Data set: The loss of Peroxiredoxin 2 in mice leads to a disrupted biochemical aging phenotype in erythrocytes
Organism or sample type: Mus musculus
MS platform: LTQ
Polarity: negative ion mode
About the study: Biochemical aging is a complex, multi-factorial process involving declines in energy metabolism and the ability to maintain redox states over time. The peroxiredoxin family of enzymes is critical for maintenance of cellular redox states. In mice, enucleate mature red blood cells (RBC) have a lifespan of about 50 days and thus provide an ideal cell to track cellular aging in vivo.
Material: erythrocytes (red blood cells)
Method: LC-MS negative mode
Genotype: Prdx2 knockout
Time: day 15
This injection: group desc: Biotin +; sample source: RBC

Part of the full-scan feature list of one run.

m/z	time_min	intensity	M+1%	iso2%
411.5	5.98	4.4e3	-	-
370.8	5.98	4.2e3	-	-
696.6	5.98	3.8e3	-	-
623.7	5.98	3.7e3	-	-
674.4	5.98	3.3e3	-	-
349.3	5.98	3.2e3	-	-
720.6	5.99	6.7e3	-	-
764.6	5.99	6.6e3	-	-
342.4	5.99	4.9e3	-	-
380.3	5.99	3.4e3	-	-
389.3	5.99	3.1e3	-	-
529.7	5.99	3.1e3	-	-
475.4	5.99	7.7e3	-	-
837.5	5.99	6.3e3	-	-
653.9	5.99	5.3e3	-	-
208.2	5.99	4.8e3	-	-
421.8	5.99	4.7e3	-	-
217.2	5.99	4.2e3	-	-
458.4	5.99	3.6e3	-	-
354.3	5.99	3.5e3	-	-
394.4	5.99	3.1e3	-	-
641.8	5.99	2.4e3	-	-
267.2	6.00	9.2e3	-	-
557.1	6.00	8.4e3	-	-
796.5	6.00	8.0e3	61	-
500.1	6.00	8.0e3	45	-
519.5	6.00	7.8e3	-	-
418.5	6.00	7.5e3	-	-
384.9	6.00	6.1e3	-	-
804.1	6.00	6.0e3	57	-
664.2	6.00	6.0e3	-	-
170.2	6.00	5.8e3	-	-
393.3	6.00	5.4e3	-	-
463.7	6.00	5.3e3	-	-
694.7	6.00	5.3e3	-	-
421.5	6.00	4.8e3	-	-
280.4	6.00	4.5e3	-	-
863.1	6.00	3.9e3	-	-
324.6	6.00	3.4e3	-	-
904.9	6.00	3.3e3	-	-
565.6	6.00	2.1e3	-	-
541.3	6.01	9.5e3	-	-
554.9	6.01	9.3e3	-	-
400.6	6.01	8.5e3	-	-
868.2	6.01	7.5e3	-	-
355.2	6.01	7.2e3	-	-
486.0	6.01	7.0e3	-	-
401.2	6.01	6.6e3	-	-
274.2	6.01	5.0e3	-	-
711.0	6.01	4.4e3	-	-
639.7	6.01	3.7e3	-	-
357.5	6.01	3.6e3	-	-
455.3	6.01	3.6e3	-	-
499.1	6.01	3.5e3	-	-
771.8	6.01	3.4e3	-	-
553.5	6.01	3.2e3	-	-
307.3	6.01	3.2e3	-	-
322.9	6.01	2.9e3	-	-
440.5	6.01	2.8e3	-	-
879.9	6.02	1.1e4	-	-
397.5	6.02	1.1e4	-	-
144.3	6.02	9.9e3	-	-
399.1	6.02	9.9e3	-	-
716.5	6.02	9.6e3	-	-
883.4	6.02	9.5e3	-	-
442.8	6.02	8.8e3	-	-
314.4	6.02	7.5e3	-	-
907.5	6.02	7.0e3	-	-
441.5	6.02	6.4e3	-	-
372.3	6.02	5.7e3	-	-
725.6	6.02	5.3e3	-	-
554.5	6.02	5.2e3	-	-
439.3	6.02	4.7e3	-	-
523.5	6.02	4.5e3	-	-
638.7	6.02	4.2e3	-	-
265.3	6.02	4.0e3	-	-
463.4	6.02	3.4e3	-	-
238.2	6.02	3.3e3	-	-
449.5	6.02	3.0e3	-	-
477.6	6.02	3.0e3	-	-
866.2	6.02	6.9e3	-	-
679.5	6.02	6.4e3	-	-
209.1	6.02	5.2e3	-	-
386.8	6.02	4.5e3	-	-
376.4	6.02	4.1e3	-	-
434.5	6.02	3.5e3	-	-
361.3	6.02	2.8e3	-	-
392.5	6.03	1.1e4	-	-
872.3	6.03	8.3e3	-	-
708.8	6.03	5.8e3	-	-
665.3	6.03	5.7e3	-	-
708.0	6.03	5.3e3	-	-
357.1	6.03	5.2e3	-	-
433.4	6.03	4.6e3	-	-
443.2	6.03	4.3e3	-	-
535.5	6.03	3.7e3	-	-
263.2	6.03	3.6e3	-	-
842.0	6.03	2.9e3	-	-
838.6	6.03	2.6e3	-	-
824.6	6.03	2.2e3	-	-
659.6	6.04	8.4e3	-	-
662.5	6.04	6.5e3	-	-
867.3	6.04	6.2e3	-	-
402.4	6.04	5.5e3	-	-
371.1	6.04	4.9e3	-	-
358.5	6.04	4.8e3	-	-
689.4	6.04	4.4e3	-	-
798.5	6.04	2.2e3	-	-
395.4	6.04	7.8e3	-	-
786.5	6.04	7.0e3	-	-
478.6	6.04	6.4e3	-	-
344.3	6.04	5.5e3	-	-
583.6	6.04	5.0e3	-	-
680.9	6.04	4.2e3	-	-
369.3	6.04	3.7e3	-	-
287.3	6.04	3.7e3	-	-
240.2	6.04	3.2e3	-	-
278.2	6.05	1.2e4	-	-
592.6	6.05	1.0e4	-	-
806.3	6.05	8.8e3	82	-
174.1	6.05	7.7e3	-	-
709.9	6.05	5.6e3	-	-
291.3	6.05	5.5e3	-	-
574.5	6.05	5.4e3	-	-
460.7	6.05	5.2e3	-	-
262.3	6.05	5.1e3	-	-
690.4	6.05	5.0e3	-	-
273.2	6.05	4.5e3	-	-
840.2	6.05	4.3e3	-	-
422.4	6.05	3.8e3	-	-
296.7	6.05	3.7e3	-	-
140.2	6.05	3.3e3	-	-
835.1	6.06	1.1e4	-	-
261.3	6.06	1.0e4	-	-
768.6	6.06	6.8e3	-	-
413.2	6.06	4.8e3	-	-
664.8	6.06	4.1e3	-	-
638.4	6.06	3.8e3	-	-
493.3	6.06	2.9e3	-	-
234.2	6.06	2.7e3	-	-
770.6	6.06	2.2e3	-	-
464.6	6.06	7.9e3	-	-
452.4	6.06	7.0e3	-	-
882.0	6.06	6.4e3	-	-
474.5	6.06	5.8e3	-	-
116.2	6.06	5.6e3	-	-
400.2	6.06	5.1e3	-	-
764.5	6.06	4.3e3	-	-
623.8	6.06	3.6e3	-	-
767.5	6.07	8.5e3	47	-
204.2	6.07	4.9e3	-	-
802.7	6.07	4.6e3	-	-
385.3	6.07	4.4e3	-	-
845.3	6.08	9.8e3	-	-
479.7	6.08	6.5e3	-	-
693.7	6.08	4.9e3	-	-
498.3	6.08	4.8e3	-	-
744.6	6.08	4.6e3	-	-
626.6	6.08	4.3e3	-	-
595.5	6.08	4.0e3	-	-
437.4	6.08	4.0e3	-	-
596.4	6.08	3.9e3	-	-
677.6	6.08	3.6e3	-	-
383.4	6.08	3.6e3	-	-
289.3	6.08	3.6e3	-	-
236.3	6.08	3.2e3	-	-
851.2	6.08	2.7e3	-	-
608.0	6.08	2.3e3	-	-
109.1	6.09	9.6e3	-	-
352.6	6.09	7.8e3	-	-
723.0	6.09	5.8e3	-	-
395.7	6.09	5.4e3	-	-
393.7	6.09	5.1e3	-	-
675.9	6.09	4.5e3	-	-
903.7	6.09	4.4e3	-	-
616.6	6.09	3.9e3	-	-
642.7	6.09	3.8e3	-	-
466.7	6.09	3.5e3	-	-
427.7	6.09	3.0e3	-	-
495.5	6.09	2.4e3	-	-
883.0	6.09	5.6e3	-	-
354.3	6.09	5.2e3	-	-
203.1	6.09	4.8e3	-	-
682.0	6.09	4.2e3	-	-
745.5	6.09	4.1e3	-	-
366.6	6.09	3.1e3	-	-
900.9	6.09	2.1e3	-	-
381.5	6.10	1.2e4	-	-
397.2	6.10	1.1e4	-	-
748.6	6.10	6.5e3	-	-
264.3	6.10	6.5e3	-	-
142.3	6.10	6.2e3	-	-
840.3	6.10	4.9e3	-	-
714.6	6.10	3.6e3	-	-
266.4	6.10	2.4e3	-	-
506.5	6.11	1.0e4	-	-
282.4	6.11	9.9e3	-	-
329.4	6.11	9.2e3	-	-
635.6	6.11	7.2e3	-	-
901.8	6.11	6.4e3	-	-
751.6	6.11	5.6e3	-	-
662.7	6.11	5.0e3	-	-
803.6	6.11	4.2e3	-	-
692.3	6.11	4.0e3	-	-
408.3	6.11	3.6e3	-	-
640.2	6.11	3.4e3	-	-
597.3	6.11	2.9e3	-	-
801.5	6.11	2.3e3	-	-
712.1	6.11	2.0e3	-	-
761.6	6.11	1.2e4	-	-
610.7	6.11	6.6e3	-	-
822.2	6.11	5.9e3	-	-
602.7	6.11	4.6e3	-	-
661.7	6.11	4.3e3	-	-
397.6	6.11	4.3e3	-	-
235.2	6.11	4.1e3	-	-
224.3	6.11	3.6e3	-	-
796.5	6.11	2.5e3	-	-
361.4	6.11	2.1e3	-	-
709.4	6.12	7.0e3	-	-
881.1	6.12	6.5e3	-	-
520.5	6.12	5.8e3	-	-
111.1	6.12	5.7e3	-	-
555.6	6.12	4.1e3	-	-
665.8	6.12	4.0e3	-	-
395.2	6.12	3.9e3	-	-
826.4	6.12	3.7e3	-	-
688.5	6.12	3.6e3	-	-
638.9	6.12	3.3e3	-	-
451.4	6.12	3.1e3	-	-
682.5	6.12	2.4e3	-	-
538.4	6.12	2.4e3	-	-
260.1	6.12	2.3e3	-	-
867.2	6.13	5.9e3	-	-
676.7	6.13	5.3e3	-	-
392.1	6.13	4.6e3	-	-
365.4	6.13	3.8e3	-	-
692.9	6.13	3.6e3	-	-
779.7	6.13	3.5e3	-	-
772.7	6.13	2.8e3	-	-
594.6	6.13	2.7e3	-	-
541.2	6.13	2.1e3	-	-
419.5	6.14	8.1e3	-	-
168.1	6.14	5.6e3	-	-
386.5	6.14	5.5e3	-	-
477.4	6.14	5.4e3	-	-
389.0	6.14	4.4e3	-	-
460.4	6.14	4.0e3	-	-
432.4	6.14	3.8e3	-	-
706.5	6.14	3.7e3	-	-
363.7	6.14	3.5e3	-	-
390.4	6.14	3.5e3	-	-
422.5	6.14	3.2e3	-	-
483.3	6.14	2.5e3	-	-
359.4	6.14	1.0e4	-	-
353.4	6.14	6.7e3	-	-
694.3	6.14	4.9e3	-	-
508.8	6.14	4.5e3	-	-
695.4	6.14	4.5e3	-	-
408.8	6.14	3.8e3	-	-
377.3	6.14	2.6e3	-	-
908.4	6.14	1.8e3	-	-
373.0	6.15	9.9e3	-	-
298.4	6.15	9.8e3	-	-
653.7	6.15	5.3e3	-	-
352.5	6.15	4.8e3	-	-
879.4	6.15	3.5e3	-	-
437.5	6.15	3.2e3	-	-
384.5	6.15	2.9e3	-	-
850.0	6.15	2.9e3	-	-
848.2	6.16	8.7e3	-	-
750.5	6.16	7.2e3	-	-
794.5	6.16	6.3e3	54	-
610.3	6.16	5.8e3	-	-
734.7	6.16	5.5e3	-	-
421.5	6.16	5.0e3	-	-
683.0	6.16	4.1e3	-	-
302.4	6.16	3.7e3	-	-
883.5	6.17	1.1e4	-	-
119.1	6.17	1.1e4	-	-
722.6	6.17	7.1e3	-	-
802.3	6.17	5.4e3	-	-
822.5	6.17	5.0e3	-	-
641.5	6.17	4.1e3	-	-
710.6	6.17	3.7e3	-	-
457.1	6.17	3.5e3	-	-
891.4	6.17	3.5e3	-	-
439.9	6.17	2.9e3	-	-
953.8	6.17	2.7e3	-	-
469.4	6.17	2.5e3	-	-
349.4	6.17	2.5e3	-	-
464.1	6.17	9.0e3	-	-
181.1	6.17	8.7e3	-	-
188.2	6.17	7.2e3	-	-
478.5	6.17	6.0e3	48	-
512.2	6.17	3.1e3	-	-
696.3	6.17	2.9e3	-	-
677.7	6.17	2.7e3	-	-
686.7	6.17	2.2e3	-	-
307.2	6.17	2.0e3	-	-
275.3	6.17	1.9e3	-	-
392.5	6.18	6.5e3	-	-
300.4	6.18	6.3e3	-	-
177.1	6.18	5.9e3	-	-
691.7	6.18	5.9e3	-	-
903.8	6.18	5.1e3	-	-
627.2	6.18	4.7e3	-	-
635.9	6.18	4.6e3	-	-
374.0	6.18	4.5e3	-	-
735.3	6.18	4.2e3	-	-
386.9	6.18	4.2e3	-	-
804.5	6.18	4.1e3	-	-
842.3	6.18	3.3e3	-	-
424.4	6.18	2.5e3	-	-
908.1	6.18	2.0e3	-	-
597.8	6.18	1.9e3	-	-
496.4	6.18	1.5e3	-	-
871.2	6.19	1.2e4	-	-
152.2	6.19	9.5e3	-	-
608.7	6.19	4.8e3	-	-
194.2	6.19	3.9e3	-	-
521.5	6.19	3.2e3	-	-
414.3	6.19	3.1e3	-	-
492.7	6.19	3.0e3	-	-
427.4	6.19	3.0e3	-	-
292.3	6.19	2.4e3	-	-
673.6	6.19	2.2e3	-	-
668.7	6.19	2.1e3	-	-
361.3	6.19	1.8e3	-	-
507.5	6.19	8.1e3	-	-
690.4	6.19	7.2e3	-	-
552.5	6.19	6.7e3	-	-
126.2	6.19	5.6e3	-	-
505.2	6.19	5.1e3	-	-
778.6	6.19	5.0e3	-	-
378.6	6.19	3.4e3	-	-
357.5	6.19	3.2e3	-	-
710.0	6.19	3.2e3	-	-
681.7	6.19	3.0e3	-	-
824.6	6.19	2.7e3	-	-
180.1	6.20	6.2e3	-	-
328.6	6.20	6.0e3	-	-
652.8	6.20	5.6e3	-	-
733.5	6.20	4.3e3	-	-
805.5	6.20	4.2e3	-	-
841.4	6.20	2.9e3	-	-
864.1	6.20	2.8e3	-	-
595.4	6.20	2.6e3	-	-
491.6	6.20	2.4e3	-	-
700.7	6.20	2.2e3	-	-
917.7	6.20	2.1e3	-	-
706.0	6.20	2.0e3	-	-
228.4	6.21	8.3e3	-	-
722.2	6.21	7.5e3	-	-
720.9	6.21	5.2e3	-	-
192.2	6.21	5.1e3	-	-
442.4	6.21	3.9e3	-	-
268.3	6.21	3.9e3	-	-
456.4	6.21	3.6e3	-	-
534.6	6.21	3.3e3	-	-
362.7	6.21	3.0e3	-	-
676.8	6.21	2.8e3	-	-
688.8	6.21	2.3e3	-	-
438.3	6.21	2.2e3	-	-
628.5	6.21	2.1e3	-	-
167.2	6.21	1.1e4	-	-
372.6	6.21	8.8e3	-	-
382.6	6.21	6.3e3	-	-
886.5	6.21	5.3e3	-	-
323.4	6.21	2.8e3	-	-
674.7	6.21	2.0e3	-	-
861.2	6.22	1.1e4	86	-
822.2	6.22	6.0e3	63	-
734.6	6.22	5.6e3	-	-
863.1	6.22	3.9e3	-	-
882.4	6.22	3.6e3	-	-
216.3	6.22	3.2e3	-	-
795.3	6.22	2.2e3	-	-
304.2	6.22	2.0e3	-	-
380.4	6.22	2.0e3	-	-
639.8	6.22	1.8e3	-	-
931.6	6.22	1.7e3	-	-
723.5	6.23	5.4e3	-	-
805.8	6.23	5.1e3	-	-
368.4	6.23	2.3e3	-	-
827.5	6.23	2.0e3	-	-
768.5	6.23	1.9e3	-	-
335.4	6.23	1.8e3	-	-
847.3	6.24	1.2e4	-	-
877.6	6.24	6.5e3	-	-
464.5	6.24	5.6e3	-	-
803.4	6.24	3.5e3	-	-
679.6	6.24	3.2e3	-	-
366.5	6.24	3.2e3	-	-
490.8	6.24	1.7e3	-	-
673.6	6.24	1.4e3	-	-
506.5	6.24	9.3e3	-	-
866.3	6.24	6.1e3	-	-
805.4	6.24	4.8e3	68	-
780.3	6.24	4.3e3	-	-
